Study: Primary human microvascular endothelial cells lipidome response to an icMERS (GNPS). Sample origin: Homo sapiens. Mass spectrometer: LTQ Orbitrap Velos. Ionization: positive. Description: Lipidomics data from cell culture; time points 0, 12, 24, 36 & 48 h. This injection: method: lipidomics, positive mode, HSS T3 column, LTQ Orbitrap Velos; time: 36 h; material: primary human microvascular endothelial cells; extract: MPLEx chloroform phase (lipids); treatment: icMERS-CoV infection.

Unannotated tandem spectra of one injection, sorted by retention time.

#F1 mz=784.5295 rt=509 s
# minor (4–15 %)
697.642, 199.127
# major (15–50 %)
776.274, 754.444, 749.471, 707.764, 577.735, 483.413, 467.494, 409.407, 408.778, 374.229, 208.082
# dominant (> 50 %)
767.671, 766.549, 755.146, 393.276, 392.312

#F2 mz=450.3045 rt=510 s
# trace (≤ 4 %)
394.238, 390.326
# minor (4–15 %)
405.301, 393.003, 377.404, 376.364
# major (15–50 %)
433.263, 432.378
# dominant (> 50 %)
392.242

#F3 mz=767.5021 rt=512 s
# trace (≤ 4 %)
709.454, 647.635, 308.217
# minor (4–15 %)
767.496, 758.539, 749.566, 648.578, 391.416, 376.351, 374.341
# major (15–50 %)
750.473, 737.140
# dominant (> 50 %)
392.266

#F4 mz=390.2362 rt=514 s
# trace (≤ 4 %)
223.106
# minor (4–15 %)
372.268, 362.250
# major (15–50 %)
307.152
# dominant (> 50 %)
306.213

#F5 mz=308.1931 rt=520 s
# minor (4–15 %)
225.127
# major (15–50 %)
291.151, 290.202, 224.121
# dominant (> 50 %)
207.082

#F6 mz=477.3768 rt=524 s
# minor (4–15 %)
468.935, 468.223, 441.324, 421.089, 419.323, 390.373, 376.297, 365.266, 364.280, 309.211, 250.242, 192.208, 191.089
# major (15–50 %)
460.296, 459.243, 439.326
# dominant (> 50 %)
209.090, 102.100

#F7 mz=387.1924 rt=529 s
# minor (4–15 %)
387.191, 275.067, 231.077, 175.015, 105.069
# dominant (> 50 %)
331.129

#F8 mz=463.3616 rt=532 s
# trace (≤ 4 %)
351.239, 351.037, 348.166, 250.176, 232.966, 199.092, 141.088, 107.857
# minor (4–15 %)
463.368, 418.302, 275.006
# major (15–50 %)
446.177, 407.100
# dominant (> 50 %)
376.258

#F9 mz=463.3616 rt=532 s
# trace (≤ 4 %)
431.375, 427.260, 419.351, 417.506, 390.426, 375.188, 350.356, 349.204, 332.866
# minor (4–15 %)
418.244, 405.389, 351.296, 334.650
# major (15–50 %)
463.360, 446.279, 445.245, 407.115
# dominant (> 50 %)
376.341

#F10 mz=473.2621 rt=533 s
# trace (≤ 4 %)
437.245, 427.253, 413.325, 399.120, 361.334
# minor (4–15 %)
456.218, 454.200, 428.273, 417.344, 415.331, 408.787, 387.168, 372.301, 371.248, 360.354, 283.167
# major (15–50 %)
455.372
# dominant (> 50 %)
464.829

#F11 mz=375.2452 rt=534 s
# trace (≤ 4 %)
318.180, 291.191, 290.186, 209.128
# minor (4–15 %)
358.249, 292.202
# major (15–50 %)
302.186, 293.186
# dominant (> 50 %)
375.246

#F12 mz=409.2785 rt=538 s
# minor (4–15 %)
377.245, 374.301, 373.329, 364.230, 363.278, 349.210, 336.214, 335.263, 321.288, 307.282, 297.138, 287.175, 255.285, 123.148
# major (15–50 %)
394.331, 327.189
# dominant (> 50 %)
392.260, 391.218

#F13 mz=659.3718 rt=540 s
# minor (4–15 %)
627.481, 623.173, 613.547, 583.551, 427.290, 284.329
# major (15–50 %)
650.466, 629.381, 624.570, 601.368, 599.484, 585.605, 543.424, 520.470, 429.319
# dominant (> 50 %)
642.470, 641.370, 547.433

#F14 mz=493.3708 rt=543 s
# dominant (> 50 %)
102.127

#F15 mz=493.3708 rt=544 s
# trace (≤ 4 %)
457.436, 447.243, 419.352, 406.366, 321.260
# minor (4–15 %)
484.862, 484.214, 435.334, 433.391, 417.489, 381.293, 375.212
# major (15–50 %)
476.318, 475.346, 448.284
# dominant (> 50 %)
493.366, 392.276, 102.099

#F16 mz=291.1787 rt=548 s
# trace (≤ 4 %)
193.226
# minor (4–15 %)
274.225, 263.239, 255.264, 249.224, 245.275, 231.180, 217.245, 207.250, 189.190, 151.176, 149.134, 123.107
# major (15–50 %)
221.151, 179.092, 169.161
# dominant (> 50 %)
273.211, 235.089

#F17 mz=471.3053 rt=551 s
# trace (≤ 4 %)
454.373, 428.378, 426.352, 271.133, 177.098, 165.101, 133.053, 123.056
# minor (4–15 %)
453.357, 424.278, 385.076, 321.292, 302.144, 277.195, 184.176, 102.091
# major (15–50 %)
371.207
# dominant (> 50 %)
359.197

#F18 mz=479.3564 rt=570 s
# trace (≤ 4 %)
391.104, 367.267, 273.028, 245.093, 189.031, 165.068, 102.127
# minor (4–15 %)
447.165, 369.181, 367.069, 161.035
# major (15–50 %)
392.253, 374.243, 308.196, 179.046, 163.051
# dominant (> 50 %)
423.131, 193.062

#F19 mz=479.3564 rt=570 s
# trace (≤ 4 %)
461.329, 424.100, 367.248
# minor (4–15 %)
447.201
# major (15–50 %)
423.148
# dominant (> 50 %)
392.263

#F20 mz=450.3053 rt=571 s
# trace (≤ 4 %)
415.361, 414.379, 404.286, 393.427, 389.986
# minor (4–15 %)
433.300, 432.323, 405.252
# dominant (> 50 %)
392.281

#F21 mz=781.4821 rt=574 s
# minor (4–15 %)
773.619, 765.619, 750.734, 746.646, 745.398, 736.658, 735.667, 721.427, 718.472, 709.447, 679.310, 665.560, 537.568
# major (15–50 %)
773.006, 764.408, 763.348, 751.572
# dominant (> 50 %)
390.368

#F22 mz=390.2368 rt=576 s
# trace (≤ 4 %)
372.274
# minor (4–15 %)
362.233, 223.077
# major (15–50 %)
307.146
# dominant (> 50 %)
306.180

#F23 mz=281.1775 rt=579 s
# minor (4–15 %)
239.170, 235.239, 225.119, 223.164, 221.106, 206.116, 205.152, 151.036, 149.160, 146.065, 137.100, 123.078, 89.003
# major (15–50 %)
264.132, 245.222, 207.102, 145.099
# dominant (> 50 %)
263.234

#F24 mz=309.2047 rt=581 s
# trace (≤ 4 %)
179.106, 133.101, 123.116, 109.101
# minor (4–15 %)
277.179, 225.142, 224.139, 207.112, 203.106, 197.080, 193.122, 175.111, 165.054
# major (15–50 %)
208.116, 115.039
# dominant (> 50 %)
309.202, 253.143, 221.117

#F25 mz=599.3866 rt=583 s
# trace (≤ 4 %)
554.398, 541.475, 311.218, 166.209
# minor (4–15 %)
582.345, 581.344, 538.382, 424.332, 242.162, 159.046
# major (15–50 %)
499.320, 416.263, 302.197, 184.163
# dominant (> 50 %)
467.395, 385.273, 298.170, 216.123

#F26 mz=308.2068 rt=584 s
# trace (≤ 4 %)
208.201
# minor (4–15 %)
225.120
# major (15–50 %)
291.194, 290.247, 224.147
# dominant (> 50 %)
207.078

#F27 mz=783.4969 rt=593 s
# trace (≤ 4 %)
747.528, 730.500, 725.500, 723.400, 681.361, 593.605, 483.469, 409.320, 397.332, 393.186, 390.469
# minor (4–15 %)
766.608, 765.564, 748.540, 391.293, 374.364, 308.275
# dominant (> 50 %)
392.245

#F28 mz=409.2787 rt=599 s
# trace (≤ 4 %)
353.273, 149.091, 140.170
# minor (4–15 %)
374.376, 373.294, 365.435, 351.276, 349.223, 335.303, 321.226, 293.174, 287.094, 255.264, 209.919, 179.050
# major (15–50 %)
363.281
# dominant (> 50 %)
392.337, 391.371

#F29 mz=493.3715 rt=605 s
# trace (≤ 4 %)
457.346, 419.318, 381.326, 379.113, 245.211
# minor (4–15 %)
484.722, 448.281, 447.263, 435.364, 433.323, 405.380, 392.955, 391.381, 375.172
# major (15–50 %)
476.290, 475.303
# dominant (> 50 %)
392.224, 102.114

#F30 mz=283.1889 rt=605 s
# minor (4–15 %)
191.142, 181.085, 151.148, 135.080, 95.085
# major (15–50 %)
265.215, 265.178, 251.163, 233.153, 205.158, 195.137, 195.101, 165.163, 163.148, 123.116, 109.101
# dominant (> 50 %)
283.187, 209.153
